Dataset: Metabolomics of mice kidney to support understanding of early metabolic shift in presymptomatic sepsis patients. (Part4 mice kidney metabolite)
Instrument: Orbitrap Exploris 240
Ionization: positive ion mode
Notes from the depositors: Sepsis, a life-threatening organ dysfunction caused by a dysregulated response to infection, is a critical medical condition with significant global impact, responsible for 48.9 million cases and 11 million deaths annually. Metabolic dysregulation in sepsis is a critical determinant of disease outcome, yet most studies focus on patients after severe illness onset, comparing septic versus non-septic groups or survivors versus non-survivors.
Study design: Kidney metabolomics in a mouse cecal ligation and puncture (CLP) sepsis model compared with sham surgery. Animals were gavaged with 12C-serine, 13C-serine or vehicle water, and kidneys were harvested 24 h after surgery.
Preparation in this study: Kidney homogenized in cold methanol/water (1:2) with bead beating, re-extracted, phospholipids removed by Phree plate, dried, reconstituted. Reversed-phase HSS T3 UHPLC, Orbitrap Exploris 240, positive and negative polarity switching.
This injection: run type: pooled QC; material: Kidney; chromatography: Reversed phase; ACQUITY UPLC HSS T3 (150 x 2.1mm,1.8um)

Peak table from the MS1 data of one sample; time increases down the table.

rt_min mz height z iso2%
7.80 217.143 3.1e5 - -
7.81 346.223 8.3e5 - -
7.83 237.079 1.7e6 - -
7.83 264.055 1.5e6 - -
7.83 265.053 1.1e6 - -
7.83 207.032 8.8e5 - -
7.83 279.030 6.9e5 - -
7.83 239.059 6.5e5 - -
7.83 304.894 4.5e5 - -
7.83 183.138 2.8e5 - -
7.84 448.218 1.9e6 - -
7.84 240.196 5.2e5 - -
7.84 215.164 4.3e5 - -
7.85 265.104 1.2e6 - -
7.85 170.154 7.4e5 - -
7.85 237.157 7.4e5 - -
7.85 100.076 2.8e5 - -
7.85 226.951 2.3e5 - -
7.86 308.170 6.1e5 - -
7.86 81.070 4.9e5 - -
7.86 237.147 4.5e5 - -
7.86 102.091 3.8e5 - -
7.87 317.243 5.8e5 - -
7.88 174.992 1.5e6 - -
7.88 348.990 8.1e5 - -
7.88 254.994 5.4e5 - -
7.88 98.984 4.8e5 - -
7.88 382.837 2.4e5 - -
7.89 534.255 1.1e6 - -
7.89 350.987 6.5e5 - -
7.89 176.989 4.7e5 - -
7.89 244.206 3.3e5 - -
7.89 130.159 2.9e5 - -
7.89 264.873 2.3e5 - -
7.90 392.228 5.4e5 - -
7.91 837.318 2.5e5 - -
7.92 308.186 3.7e5 - -
7.92 197.154 3.2e5 - -
7.92 210.185 2.6e5 - -
7.94 266.139 8.6e5 - -
7.94 202.180 7.5e5 - -
7.94 242.212 3.9e5 - -
7.94 248.128 2.3e5 - -
7.95 620.291 8.1e5 - -
7.97 225.149 1.3e6 - -
7.97 396.275 3.0e5 - -
7.98 81.070 1.4e6 - -
7.98 139.148 1.2e6 - -
7.98 179.107 8.2e5 - -
7.98 177.127 7.6e5 - -
7.98 97.101 5.2e5 - -
7.98 135.080 5.0e5 - -
7.98 277.179 3.2e5 - -
7.99 309.204 6.9e5 - -
7.99 187.148 3.2e5 - -
7.99 340.348 3.0e5 - -
7.99 427.317 2.8e5 - -
7.99 205.159 2.6e5 - -
8.00 376.298 6.4e5 - -
8.00 171.138 4.6e5 - -
8.00 369.384 4.0e5 - -
8.01 225.196 1.4e6 - -
8.01 371.241 1.2e6 1 -
8.01 209.154 1.1e6 - -
8.01 228.269 7.6e5 - -
8.01 213.149 3.2e5 - -
8.01 87.077 2.6e5 - -
8.01 339.214 2.2e5 - -
8.02 285.206 3.0e5 - -
8.02 181.122 3.0e5 - -
8.02 267.195 2.5e5 - -
8.02 297.242 2.4e5 - -
8.03 318.281 4.7e5 - -
8.03 295.190 4.5e5 - -
8.03 313.077 3.4e5 - -
8.04 198.185 6.2e5 - -
8.07 288.290 1.0e6 - -
8.07 227.201 7.4e5 - -
8.07 384.275 4.0e5 - -
8.07 341.305 3.5e5 - -
8.08 302.269 1.4e6 - -
8.08 437.194 6.1e5 - -
8.08 446.254 5.8e5 - -
8.08 119.086 4.5e5 - -
8.08 319.175 3.7e5 - -
8.08 184.170 3.1e5 - -
8.08 223.169 2.8e5 - -
8.09 616.177 2.0e6 1 -
8.09 381.298 1.5e6 1 -
8.09 249.206 1.4e6 1 -
8.09 219.138 7.3e5 - -
8.09 359.316 6.1e5 - -
8.09 173.154 3.3e5 - -
8.09 271.188 2.8e5 - -
8.10 254.211 4.3e5 - -
8.10 620.364 3.5e5 - -
8.10 272.222 2.5e5 - -
8.11 230.248 6.5e5 - -
8.12 214.253 5.0e5 - -
8.12 225.128 4.6e5 - -
8.12 217.122 4.3e5 - -
8.12 283.188 3.5e5 - -
8.13 171.102 1.8e6 - -
8.13 189.112 8.7e5 - -
8.13 129.055 7.0e5 - -
8.13 253.180 4.0e5 - -
8.13 143.070 3.9e5 - -
8.13 331.217 3.4e5 - -
8.13 111.044 3.3e5 - -
8.13 377.301 2.6e5 - -
8.14 209.154 1.8e6 - -
8.14 249.146 1.0e6 - -
8.14 430.347 7.0e5 - -
8.14 706.329 4.8e5 - -
8.14 177.127 3.7e5 - -
8.14 200.237 3.4e5 - -
8.14 149.132 2.4e5 - -
8.14 203.128 2.3e5 - -
8.15 278.209 1.2e6 1 -
8.15 221.117 1.1e6 - -
8.15 277.180 9.7e5 - -
8.15 135.117 3.9e5 - -
8.15 294.206 3.6e5 - -
8.15 253.141 3.1e5 - -
8.17 290.269 1.0e6 - -
8.17 135.080 8.7e5 - -
8.17 310.235 8.2e5 - -
8.17 149.096 4.6e5 - -
8.17 201.127 4.2e5 - -
8.17 219.174 2.6e5 - -
8.18 387.193 4.3e5 - -
8.18 182.009 2.2e5 - -
8.22 347.125 1.3e6 1 -
8.22 311.128 5.0e5 - -
8.22 223.075 3.4e5 - -
8.22 356.186 3.3e5 - -
8.22 451.353 2.4e5 - -
8.22 363.100 2.2e5 - -
8.23 230.248 4.5e5 - -
8.24 149.023 1.3e6 - -
8.24 177.055 8.4e5 - -
8.24 163.039 5.5e5 - -
8.24 237.079 4.1e5 - -
8.24 129.127 3.2e5 - -
8.25 623.388 1.4e6 - -
8.25 239.162 1.0e6 - -
8.25 667.916 4.5e5 - -
8.25 251.127 4.4e5 - -
8.25 203.143 3.8e5 - -
8.25 236.907 3.3e5 - -
8.26 579.362 1.8e6 - -
8.26 601.375 1.5e6 - -
8.26 111.117 8.2e5 - -
8.26 304.300 7.3e5 - -
8.26 263.082 4.8e5 - -
8.26 342.170 2.3e5 - -
8.26 343.209 2.2e5 - -
8.27 513.322 1.8e6 2 -
8.27 491.309 1.4e6 2 -
8.27 535.837 1.0e6 2 -
8.27 225.061 9.1e5 - -
8.27 229.143 8.4e5 - -
8.27 99.008 3.7e5 - -
8.27 353.049 3.5e5 - -
8.27 452.870 2.5e5 - -
8.27 194.115 2.3e5 - -
8.29 315.093 1.7e6 1 -
8.29 337.075 1.7e6 1 -
8.29 288.290 1.7e6 1 -
8.29 288.253 1.5e6 - -
8.29 224.062 1.2e6 - -
8.29 469.296 1.1e6 - -
8.29 299.062 1.1e6 - -
8.29 332.120 1.0e6 - -
8.29 298.082 8.2e5 - -
8.29 447.283 8.2e5 - -
8.29 299.079 5.6e5 - -
8.29 788.480 4.8e5 - -
8.29 430.888 4.8e5 - -
8.29 832.506 4.1e5 - -
8.29 432.885 3.9e5 - -
8.29 225.043 3.1e5 - -
8.29 428.891 2.6e5 - -
8.29 290.209 2.5e5 - -
8.30 268.227 6.7e5 - -
8.30 700.427 5.3e5 - -
8.30 744.454 5.2e5 - -
8.30 656.401 4.2e5 - -
8.32 325.201 6.0e5 - -
8.32 689.427 4.4e5 2 -
8.32 567.364 3.6e5 - -
8.32 167.143 3.4e5 - -
8.32 711.441 2.6e5 - -
8.33 645.401 1.4e6 2 -
8.33 667.414 8.2e5 2 -
8.33 185.154 5.0e5 - -
8.34 249.183 1.1e6 - -
8.34 337.272 3.9e5 - -
8.34 153.127 3.9e5 - -
8.35 189.073 1.4e6 - -
8.35 209.190 1.0e6 - -
8.35 191.179 9.1e5 - -
8.35 310.201 6.4e5 - -
8.35 135.117 3.9e5 - -
8.35 237.185 2.7e5 - -
8.36 294.206 1.1e6 - -
8.36 221.117 5.2e5 - -
8.36 272.258 5.0e5 - -
8.36 964.585 2.7e5 - -
8.36 277.180 2.7e5 - -
8.37 788.479 1.5e6 1 15
8.37 425.270 1.5e6 2 -
8.37 832.506 1.3e6 1 -
8.37 876.532 8.7e5 1 -
8.37 920.559 5.1e5 1 -
8.37 101.023 5.1e5 - -
8.37 211.169 4.3e5 - -
8.37 416.756 3.0e5 - -
8.37 438.770 2.7e5 - -
8.37 698.264 2.7e5 - -
8.37 307.248 2.6e5 - -
8.38 744.453 1.9e6 1 14
8.38 231.159 1.4e6 - -
8.38 175.096 8.1e5 - -
8.38 403.257 6.5e5 2 -
8.38 119.034 4.1e5 - -
8.38 436.269 3.9e5 - -
8.38 269.173 3.2e5 - -
8.38 253.141 3.0e5 - -
8.39 656.401 2.0e6 1 9
8.39 612.375 1.7e6 1 -
8.39 568.348 1.4e6 1 -
8.39 524.322 9.7e5 1 -
8.39 480.296 6.5e5 1 -
8.39 297.204 6.1e5 - -
8.41 309.206 1.8e6 1 -
8.42 367.257 3.9e5 - -
8.43 330.227 3.2e5 - -
8.44 239.164 1.7e6 1 -
8.44 183.102 4.7e5 - -
8.44 256.191 3.8e5 - -
8.44 296.222 2.9e5 - -
8.44 165.091 2.5e5 - -
8.44 86.060 2.3e5 - -
8.45 310.201 7.8e5 - -
8.45 205.159 6.2e5 - -
8.45 368.301 4.2e5 - -
8.45 135.080 3.7e5 - -
8.45 353.266 3.5e5 - -
8.45 265.180 2.4e5 - -
8.46 198.185 1.0e6 - -
8.46 87.084 2.3e5 - -
8.47 301.249 6.2e5 - -
8.48 291.196 9.6e5 1 -
8.48 331.188 9.3e5 1 -
8.48 165.055 3.8e5 - -
8.48 253.143 2.9e5 - -
8.48 197.081 2.4e5 - -
8.49 365.278 8.1e5 1 -
8.50 240.232 3.2e5 - -
8.50 186.185 3.1e5 - -
8.52 280.248 7.5e5 - -
8.52 263.222 4.7e5 - -
8.53 354.285 2.0e6 1 -
8.53 203.107 1.9e6 1 -
8.53 221.117 1.3e6 1 -
8.53 238.144 6.5e5 - -
8.53 294.206 4.3e5 - -
8.53 315.135 3.8e5 - -
8.53 320.243 3.1e5 - -
8.54 230.211 4.1e5 - -
8.62 235.169 1.1e6 1 -
8.62 256.300 8.1e5 1 -
8.67 267.157 8.0e5 - -
8.67 189.112 6.1e5 - -
8.67 129.055 5.7e5 - -
8.67 101.060 3.3e5 - -
8.69 279.232 4.4e5 - -
8.69 337.235 4.4e5 - -
8.70 332.280 4.7e5 - -
8.70 297.243 4.6e5 - -
8.70 382.296 4.5e5 - -
8.70 315.253 3.8e5 - -
8.71 315.264 7.9e5 1 -
8.75 288.253 3.4e5 - -
8.75 186.185 2.4e5 - -
8.76 682.291 5.7e5 - -
8.76 212.201 4.8e5 - -
8.76 219.174 4.7e5 - -
8.76 279.204 3.6e5 - -
8.76 163.075 3.0e5 - -
8.77 267.172 5.1e5 - -
8.77 98.984 4.0e5 - -
8.77 177.127 3.0e5 - -
8.80 445.365 3.8e5 - -
8.80 635.152 2.9e5 - -
8.81 863.587 2.0e6 1 24
8.81 91.738 2.0e6 - -
8.81 467.240 1.7e6 1 -
8.81 376.293 1.6e6 - -
8.81 93.628 1.3e6 - -
8.81 93.853 1.3e6 - -
8.81 94.180 1.2e6 - -
8.81 91.849 1.1e6 - -
8.81 413.320 1.1e6 - -
8.81 657.428 1.0e6 2 -
8.81 213.149 8.0e5 - -
8.81 203.086 6.5e5 - -
8.81 412.335 6.1e5 - -
8.81 94.291 6.0e5 - -
8.81 869.662 5.9e5 - -
8.81 107.588 5.6e5 - -
8.81 613.169 5.5e5 - -
8.81 839.641 4.3e5 - -
8.81 210.668 3.7e5 - -
8.81 170.118 3.5e5 - -
8.81 341.278 3.2e5 - -
8.81 426.322 3.0e5 - -
8.81 875.076 2.3e5 - -
8.82 315.301 1.8e6 1 -
8.82 540.269 1.8e6 1 -
8.82 824.626 1.2e6 - -
8.82 581.232 8.5e5 - -
8.82 394.303 7.5e5 - -
8.82 513.244 6.9e5 - -
8.82 846.611 5.6e5 - -
8.82 457.358 5.5e5 - -
8.82 474.354 5.4e5 - -
8.82 646.937 5.3e5 - -
8.82 316.321 5.2e5 - -
8.82 868.656 4.8e5 - -
8.82 497.272 4.1e5 - -
8.82 428.333 3.8e5 - -
8.82 684.387 3.3e5 - -
8.82 427.327 3.1e5 - -
8.82 118.979 2.8e5 - -
8.83 783.553 1.9e6 1 -
8.83 451.276 1.1e6 1 -
8.83 444.362 1.1e6 - -
8.83 503.290 5.0e5 - -
8.83 499.265 4.1e5 - -
8.83 88.968 3.0e5 - -
8.83 304.248 2.2e5 - -
8.84 349.259 6.7e5 - -
8.84 603.215 2.5e5 - -
8.86 257.211 1.1e6 - -
8.86 366.285 7.8e5 - -
8.86 387.214 6.3e5 - -
8.86 248.258 4.2e5 - -
8.86 310.201 3.3e5 - -
8.86 239.070 3.2e5 - -
8.87 335.126 1.3e6 - -
8.87 310.311 1.3e6 1 -
8.87 660.309 2.7e5 - -
8.87 227.201 2.4e5 - -
8.88 163.039 1.8e6 - -
8.88 265.216 6.0e5 - -
8.88 195.102 5.3e5 - -
8.88 381.298 3.8e5 - -
8.88 332.293 3.3e5 1 -
8.89 266.209 1.3e6 1 -
8.89 269.248 5.4e5 - -
8.89 223.097 4.2e5 - -
8.91 309.119 2.9e5 - -
8.92 361.222 1.7e6 1 -
8.92 383.204 8.4e5 - -
8.93 129.055 6.2e5 - -
8.93 203.128 3.8e5 - -
8.93 281.173 3.4e5 - -
8.93 143.070 2.8e5 - -
8.93 378.249 2.5e5 - -
8.93 698.265 2.3e5 - -
8.94 223.064 1.8e6 - -
8.94 222.183 1.6e6 - -
8.94 167.055 1.2e6 - -
8.94 371.101 1.1e6 1 20
8.94 298.082 8.7e5 - -
8.94 299.079 5.8e5 - -
8.94 299.062 5.8e5 - -
8.94 411.094 4.7e5 1 -
8.94 149.045 4.4e5 - -
8.94 163.060 3.5e5 - -
8.94 181.071 3.3e5 - -
8.94 224.063 2.4e5 - -
8.95 87.084 2.2e5 - -
8.97 317.115 4.9e5 - -
8.99 233.211 4.6e5 - -
8.99 181.050 4.5e5 - -
8.99 359.291 2.6e5 - -
9.00 332.331 2.7e5 - -
9.01 129.055 4.1e5 - -
9.01 217.143 2.9e5 - -
9.02 399.235 6.7e5 1 -
9.02 359.243 3.4e5 - -
9.02 277.237 3.2e5 - -
9.04 271.227 1.4e6 1 -
9.04 285.242 7.3e5 1 -
9.05 275.258 6.4e5 - -
9.05 292.285 6.0e5 - -
9.06 191.086 1.8e6 1 -
